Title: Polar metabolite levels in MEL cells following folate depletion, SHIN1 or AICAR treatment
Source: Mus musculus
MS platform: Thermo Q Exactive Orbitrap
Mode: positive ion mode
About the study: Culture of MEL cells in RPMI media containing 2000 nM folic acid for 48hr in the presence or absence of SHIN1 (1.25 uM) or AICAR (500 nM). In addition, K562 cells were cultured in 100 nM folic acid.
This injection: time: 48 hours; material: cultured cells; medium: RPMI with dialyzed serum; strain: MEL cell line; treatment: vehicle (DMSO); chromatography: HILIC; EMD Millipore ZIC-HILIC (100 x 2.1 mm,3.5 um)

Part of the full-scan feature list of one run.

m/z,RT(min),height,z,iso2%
220.095,8.59,4.9e5,-,-
111.055,8.59,4.9e5,-,-
245.077,8.59,4.6e5,-,-
302.087,8.59,4.4e5,-,-
219.089,8.59,4.4e5,-,-
391.054,8.59,4.3e5,-,-
276.035,8.59,4.2e5,-,-
306.082,8.59,4.2e5,-,-
264.072,8.59,4.2e5,-,-
319.077,8.59,4.1e5,-,-
140.035,8.59,4.0e5,-,-
263.000,8.59,4.0e5,-,-
218.066,8.59,4.0e5,-,-
137.071,8.59,4.0e5,-,-
354.084,8.59,4.0e5,-,-
182.045,8.59,3.9e5,-,-
221.077,8.59,3.8e5,-,-
329.008,8.59,3.7e5,-,-
250.057,8.59,3.7e5,-,-
274.056,8.59,3.7e5,-,-
174.088,8.59,3.6e5,-,-
283.050,8.59,3.6e5,-,-
273.022,8.59,3.5e5,-,-
188.056,8.59,3.4e5,-,-
260.088,8.59,3.4e5,-,-
450.048,8.59,3.4e5,-,-
442.061,8.59,3.3e5,-,-
270.082,8.59,3.3e5,-,-
322.077,8.59,3.1e5,-,-
305.036,8.59,3.1e5,-,-
263.076,8.59,3.1e5,-,-
324.093,8.59,3.0e5,-,-
257.049,8.59,3.0e5,-,-
290.115,8.59,2.9e5,-,-
287.045,8.59,2.8e5,-,-
316.066,8.59,2.8e5,-,-
211.072,8.59,2.8e5,-,-
314.108,8.59,2.7e5,-,-
323.109,8.59,2.6e5,-,-
395.048,8.59,2.6e5,-,-
